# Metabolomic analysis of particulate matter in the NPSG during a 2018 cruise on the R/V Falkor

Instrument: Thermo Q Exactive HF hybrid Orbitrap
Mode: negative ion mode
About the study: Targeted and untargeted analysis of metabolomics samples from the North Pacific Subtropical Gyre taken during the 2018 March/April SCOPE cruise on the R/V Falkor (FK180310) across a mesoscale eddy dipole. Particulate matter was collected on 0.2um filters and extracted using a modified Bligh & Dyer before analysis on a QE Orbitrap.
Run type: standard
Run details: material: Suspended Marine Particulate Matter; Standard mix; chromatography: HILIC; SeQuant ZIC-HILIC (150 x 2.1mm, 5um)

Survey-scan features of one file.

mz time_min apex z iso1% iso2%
186.078 3.45 5.2e5 - - -
163.062 3.45 4.8e5 - - -
107.024 3.45 4.1e5 - - -
124.051 3.45 4.1e5 - - -
138.066 3.45 3.8e5 - - -
99.019 3.45 3.5e5 - - -
95.024 3.45 3.2e5 - - -
114.019 3.45 3.1e5 - - -
134.071 3.45 2.9e5 - - -
61.027 3.45 2.7e5 - - -
216.089 3.45 2.5e5 - - -
96.056 3.45 2.5e5 - - -
93.008 3.45 2.4e5 - - -
137.035 3.45 2.3e5 - - -
149.046 3.45 2.1e5 - - -
190.073 3.45 2.1e5 - - -
161.046 3.45 1.9e5 - - -
205.072 3.45 1.8e5 - - -
135.055 3.45 1.8e5 - - -
191.093 3.45 1.8e5 - - -
135.067 3.45 1.7e5 - - -
96.008 3.45 1.7e5 - - -
119.060 3.45 1.6e5 - - -
239.106 3.45 1.3e5 - - -
204.089 3.45 1.1e5 - - -
261.135 3.45 8.6e4 - - -
113.060 3.47 2.4e5 - - -
214.080 3.47 1.6e5 - - -
60.976 3.47 1.2e5 - - -
102.055 3.47 1.0e5 - - -
162.950 3.47 1.0e5 - - -
141.967 3.47 9.7e4 - - -
80.964 3.48 7.8e5 - - -
61.009 3.50 1.5e5 - - -
105.045 3.52 7.4e5 - - -
130.040 3.52 6.7e5 - - -
171.067 3.52 6.4e5 - - -
118.040 3.52 5.7e5 - - -
157.051 3.52 4.8e5 - - -
175.062 3.52 4.0e5 - - -
144.056 3.52 3.0e5 - - -
189.077 3.52 3.0e5 - - -
90.009 3.52 1.9e5 - - -
141.055 3.52 1.6e5 - - -
199.073 3.52 9.2e4 - - -
117.091 3.52 9.0e4 - - -
198.078 3.53 2.6e5 - - -
133.040 3.53 2.1e5 - - -
202.073 3.53 1.9e5 - - -
210.078 3.53 1.8e5 - - -
146.035 3.53 1.7e5 - - -
228.089 3.53 1.6e5 - - -
184.062 3.53 1.6e5 - - -
60.947 3.53 1.5e5 - - -
61.006 3.53 1.3e5 - - -
158.046 3.53 1.1e5 - - -
188.057 3.53 1.1e5 - - -
60.974 3.55 1.9e5 - - -
331.177 3.55 1.2e5 - - -
277.166 3.55 1.0e5 - - -
213.089 3.56 2.2e5 - - -
185.045 3.56 2.0e5 - - -
60.975 3.56 1.5e5 - - -
200.094 3.56 1.0e5 - - -
61.010 3.58 1.7e5 - - -
275.150 3.59 1.3e5 - - -
226.054 3.59 8.1e4 - - -
116.024 3.61 1.6e5 - - -
72.992 3.61 1.2e5 - - -
133.984 3.62 1.6e5 - - -
136.990 3.62 1.4e5 - - -
82.040 3.64 7.3e5 - - -
65.997 3.64 4.8e5 - - -
80.916 3.64 4.6e5 - - -
66.009 3.64 3.8e5 - - -
60.957 3.64 2.2e5 - - -
97.040 3.64 1.7e5 - - -
149.046 3.64 1.5e5 - - -
157.015 3.65 1.6e5 - - -
169.086 3.65 1.4e5 - - -
136.076 3.65 1.2e5 - - -
80.011 3.65 1.2e5 - - -
60.947 3.67 1.8e5 - - -
61.009 3.67 1.4e5 - - -
155.979 3.67 8.4e4 - - -
78.918 3.71 4.5e5 - - -
60.967 3.71 4.3e5 - - -
123.027 3.71 1.3e5 - - -
319.140 3.71 9.4e4 - - -
273.098 3.73 2.0e5 - - -
61.009 3.73 1.8e5 - - -
199.097 3.73 1.5e5 - - -
61.017 3.74 6.0e5 - - -
375.203 3.74 1.4e5 - - -
123.901 3.74 1.0e5 - - -
225.113 3.74 1.0e5 - - -
365.182 3.74 9.4e4 - - -
219.124 3.76 1.6e5 - - -
96.976 3.76 1.2e5 - - -
239.140 3.76 9.0e4 - - -
315.145 3.77 1.5e5 - - -
247.119 3.77 1.2e5 - - -
227.092 3.79 1.3e5 - - -
329.085 3.80 1.4e5 - - -
136.034 3.80 1.2e5 - - -
345.156 3.80 1.1e5 - - -
138.019 3.80 9.7e4 - - -
115.039 3.82 4.5e5 - - -
135.043 3.82 1.7e5 - - -
288.072 3.83 1.5e5 - - -
97.065 3.85 2.4e5 - - -
144.056 3.85 1.6e5 - - -
60.869 3.86 4.1e5 - - -
408.066 3.86 1.8e5 - - -
257.140 3.86 1.2e5 - - -
287.114 3.86 1.0e5 - - -
266.090 3.88 4.0e5 - - -
191.092 3.88 1.1e5 - - -
306.070 3.89 3.4e5 - - -
319.140 3.89 1.4e5 - - -
285.135 3.89 1.0e5 - - -
95.024 3.91 2.0e5 - - -
199.134 3.91 1.4e5 - - -
215.165 3.91 9.4e4 - - -
92.024 3.92 7.6e5 - - -
65.013 3.92 6.6e5 - - -
120.056 3.92 6.4e5 - - -
82.040 3.92 5.8e5 - - -
105.045 3.92 5.5e5 - - -
136.051 3.92 5.1e5 - - -
82.029 3.92 4.7e5 - - -
163.062 3.92 4.2e5 - - -
123.055 3.92 3.9e5 - - -
150.066 3.92 3.9e5 - - -
133.051 3.92 3.7e5 - - -
186.078 3.92 3.7e5 - - -
110.035 3.92 2.9e5 - - -
122.035 3.92 2.8e5 - - -
61.027 3.92 2.7e5 - - -
124.051 3.92 2.5e5 - - -
149.046 3.92 2.0e5 - - -
90.009 3.92 1.8e5 - - -
96.056 3.92 1.7e5 - - -
202.073 3.92 1.3e5 - - -
108.056 3.92 1.2e5 - - -
331.177 3.92 1.1e5 - - -
278.133 3.94 1.6e5 - - -
80.011 3.94 1.0e5 - - -
60.957 3.95 1.8e5 - - -
213.073 3.95 1.5e5 - - -
305.125 3.97 1.3e5 - - -
117.091 3.97 1.1e5 - - -
247.119 3.97 9.8e4 - - -
331.140 3.97 8.9e4 - - -
408.066 3.97 8.3e4 - - -
152.011 3.98 2.9e5 - - -
303.145 3.98 1.2e5 - - -
151.039 3.98 9.0e4 - - -
72.992 3.98 7.8e4 - - -
60.967 4.00 3.9e5 - - -
110.032 4.00 1.4e5 - - -
114.935 4.03 4.9e5 - - -
227.093 4.03 1.5e5 - - -
213.113 4.03 7.9e4 - - -
82.029 4.04 5.5e5 - - -
65.013 4.04 5.4e5 - - -
66.009 4.04 2.7e5 - - -
61.005 4.04 1.9e5 - - -
165.077 4.04 1.6e5 - - -
261.098 4.04 1.2e5 - - -
217.072 4.04 1.1e5 - - -
60.869 4.06 6.2e5 - - -
60.978 4.07 2.1e5 - - -
99.019 4.07 2.0e5 - - -
157.086 4.07 1.3e5 - - -
97.040 4.07 1.2e5 - - -
111.044 4.07 1.1e5 - - -
190.974 4.07 1.1e5 - - -
61.010 4.09 1.8e5 - - -
315.146 4.09 1.5e5 - - -
287.114 4.09 1.1e5 - - -
153.091 4.09 9.7e4 - - -
245.139 4.09 9.2e4 - - -
241.108 4.10 1.4e5 - - -
299.150 4.10 1.0e5 - - -
60.967 4.12 3.7e5 - - -
96.976 4.12 1.3e5 - - -
83.049 4.12 1.3e5 - - -
120.056 4.13 7.1e5 - - -
134.035 4.13 6.6e5 - - -
121.051 4.13 6.5e5 - - -
118.040 4.13 5.5e5 - - -
171.067 4.13 5.3e5 - - -
146.072 4.13 2.9e5 - - -
121.040 4.13 1.8e5 - - -
210.078 4.13 1.7e5 - - -
119.024 4.13 1.5e5 - - -
74.024 4.13 1.2e5 - - -
92.049 4.13 1.2e5 - - -
190.073 4.13 1.1e5 - - -
130.040 4.15 5.4e5 - - -
119.034 4.15 8.8e4 - - -
263.114 4.16 1.4e5 - - -
215.165 4.18 1.3e5 - - -
103.027 4.18 1.0e5 - - -
158.008 4.18 8.4e4 - - -
319.141 4.19 1.4e5 - - -
156.000 4.19 8.0e4 - - -
61.017 4.21 7.1e5 - - -
227.303 4.21 1.8e5 - - -
560.876 4.21 1.6e5 - - -
257.103 4.21 1.6e5 - - -
131.035 4.22 5.0e5 - - -
157.051 4.22 4.4e5 - - -
60.967 4.22 3.9e5 - - -
162.067 4.22 2.7e5 - - -
198.078 4.22 2.5e5 - - -
213.089 4.22 1.8e5 - - -
119.060 4.22 1.4e5 - - -
376.094 4.22 1.2e5 - - -
127.075 4.22 8.9e4 - - -
82.040 4.24 6.6e5 - - -
65.013 4.24 5.9e5 - - -
163.062 4.24 4.0e5 - - -
148.051 4.24 4.0e5 - - -
111.055 4.24 3.4e5 - - -
138.066 4.24 3.3e5 - - -
122.035 4.24 2.7e5 - - -
186.078 4.24 2.4e5 - - -
84.008 4.24 1.6e5 - - -
239.106 4.24 9.8e4 - - -
114.935 4.26 4.0e5 - - -
108.021 4.27 2.2e5 - - -
185.154 4.27 1.8e5 - - -
137.035 4.27 1.1e5 - - -
225.113 4.27 8.3e4 - - -
61.003 4.29 2.7e5 - - -
108.056 4.29 1.5e5 - - -
117.055 4.29 1.1e5 - - -
60.869 4.30 5.6e5 - - -
240.982 4.30 1.8e5 - - -
157.015 4.30 1.5e5 - - -
375.203 4.30 1.4e5 - - -
219.124 4.30 1.3e5 - - -
79.956 4.32 7.7e5 - - -
152.038 4.32 1.4e5 - - -
164.002 4.32 1.2e5 - - -
149.046 4.32 1.2e5 - - -
278.133 4.35 1.1e5 - - -
109.995 4.36 1.5e5 - - -
303.145 4.36 1.3e5 - - -
166.986 4.38 1.4e5 - - -
114.935 4.39 4.3e5 - - -
130.040 4.39 3.7e5 - - -
60.974 4.39 1.9e5 - - -
144.056 4.39 1.6e5 - - -
133.040 4.39 1.6e5 - - -
60.869 4.41 4.2e5 - - -
171.067 4.41 3.9e5 - - -
146.072 4.41 1.7e5 - - -
60.967 4.43 4.9e5 - - -
149.994 4.43 3.8e5 - - -
305.125 4.43 1.4e5 - - -
134.981 4.46 1.2e5 - - -
61.027 4.47 2.9e5 - - -
165.019 4.47 1.6e5 - - -
60.957 4.49 3.3e5 - - -
74.024 4.50 1.2e5 - - -
180.958 4.52 1.0e5 - - -
171.067 4.53 5.2e5 - - -
118.040 4.53 5.0e5 - - -
133.051 4.53 3.7e5 - - -
122.035 4.53 2.5e5 - - -
61.009 4.53 1.6e5 - - -
83.049 4.53 1.4e5 - - -
99.019 4.53 1.3e5 - - -
335.172 4.55 2.5e5 - - -
257.103 4.55 1.6e5 - - -
190.974 4.55 1.1e5 - - -
60.967 4.56 6.0e5 - - -
76.969 4.56 4.6e5 - - -
273.135 4.56 3.3e5 - - -
133.984 4.56 1.1e5 - - -
277.166 4.56 9.3e4 - - -
137.035 4.58 1.3e5 - - -
108.019 4.58 1.2e5 - - -
134.981 4.58 1.1e5 - - -
96.976 4.58 1.0e5 - - -
301.166 4.58 8.1e4 - - -
331.177 4.60 1.2e5 - - -
137.940 4.61 1.8e5 - - -
128.034 4.61 1.7e5 - - -
60.869 4.63 4.7e5 - - -
391.198 4.63 1.8e5 - - -
134.071 4.64 9.2e4 - - -
306.058 4.66 3.7e5 - - -
60.973 4.66 1.5e5 - - -
151.039 4.66 1.4e5 - - -
257.140 4.66 1.3e5 - - -
119.034 4.66 1.1e5 - - -
353.066 4.67 5.0e5 - - -
114.935 4.67 4.5e5 - - -
214.080 4.67 1.9e5 - - -
61.009 4.67 1.6e5 - - -
279.039 4.67 1.4e5 - - -
275.150 4.67 1.4e5 - - -
227.092 4.67 1.4e5 - - -
158.007 4.67 1.1e5 - - -
92.049 4.67 9.1e4 - - -
333.156 4.69 3.2e5 - - -
235.119 4.69 2.3e5 - - -
131.070 4.69 2.2e5 - - -
219.124 4.69 1.7e5 - - -
244.066 4.69 1.1e5 - - -
124.051 4.70 4.2e5 - - -
305.124 4.70 1.2e5 - - -
261.135 4.70 1.2e5 - - -
239.140 4.70 1.1e5 - - -
278.133 4.70 1.1e5 - - -
283.043 4.72 3.6e5 - - -
345.156 4.72 1.0e5 - - -
157.015 4.73 1.2e5 - - -
372.105 4.75 2.1e5 - - -
146.071 4.75 1.6e5 - - -
233.191 4.75 9.0e4 - - -
124.051 4.76 6.5e5 - - -
114.935 4.76 4.0e5 - - -
385.038 4.76 1.4e5 - - -
229.144 4.76 1.2e5 - - -
60.967 4.79 4.4e5 - - -
241.108 4.79 1.4e5 - - -
134.071 4.81 1.6e5 - - -
205.998 4.82 1.7e5 - - -
375.203 4.82 1.2e5 - - -
82.029 4.84 5.4e5 - - -
134.035 4.84 4.3e5 - - -
86.024 4.84 4.0e5 - - -
138.066 4.84 2.8e5 - - -
114.019 4.84 2.4e5 - - -
99.019 4.84 2.1e5 - - -
185.154 4.84 2.1e5 - - -
95.024 4.84 2.0e5 - - -
98.024 4.84 1.9e5 - - -
74.024 4.84 1.6e5 - - -
319.140 4.84 1.6e5 - - -
96.008 4.84 1.2e5 - - -
152.046 4.84 9.0e4 - - -
72.992 4.85 5.0e5 - - -
114.935 4.85 4.4e5 - - -
263.114 4.85 1.6e5 - - -
136.076 4.85 1.6e5 - - -
167.017 4.85 1.3e5 - - -
117.928 4.85 1.2e5 - - -
61.017 4.87 6.6e5 - - -
60.967 4.87 6.5e5 - - -
303.145 4.87 1.4e5 - - -
261.135 4.87 1.3e5 - - -
213.113 4.87 9.5e4 - - -
92.024 4.88 7.2e5 - - -
82.040 4.88 7.0e5 - - -
131.035 4.88 6.3e5 - - -
130.040 4.88 6.0e5 - - -
68.013 4.88 5.6e5 - - -
121.051 4.88 5.6e5 - - -
148.051 4.88 5.5e5 - - -
136.051 4.88 4.4e5 - - -
163.062 4.88 4.3e5 - - -
147.067 4.88 4.3e5 - - -
133.051 4.88 4.2e5 - - -
66.009 4.88 4.0e5 - - -
111.055 4.88 4.0e5 - - -
157.051 4.88 3.6e5 - - -
186.078 4.88 3.5e5 - - -
110.035 4.88 3.4e5 - - -
122.035 4.88 3.0e5 - - -
175.061 4.88 3.0e5 - - -
149.046 4.88 2.7e5 - - -
96.056 4.88 2.6e5 - - -
108.056 4.88 2.5e5 - - -
198.078 4.88 2.4e5 - - -
172.062 4.88 2.4e5 - - -
161.046 4.88 1.9e5 - - -
202.073 4.88 1.9e5 - - -
144.056 4.88 1.8e5 - - -
190.073 4.88 1.7e5 - - -
60.869 4.90 4.9e5 - - -
187.999 4.90 1.3e5 - - -
285.135 4.90 1.3e5 - - -
172.976 4.90 1.1e5 - - -
331.140 4.90 1.1e5 - - -
60.982 4.91 5.7e5 - - -
61.998 4.91 2.3e5 - - -
61.027 4.93 2.3e5 - - -
205.072 4.93 1.1e5 - - -
134.960 4.93 9.6e4 - - -
187.061 4.94 2.9e5 - - -
100.039 4.94 1.5e5 - - -
121.040 4.97 1.5e5 - - -
157.015 4.99 1.1e5 - - -
301.166 4.99 9.4e4 - - -
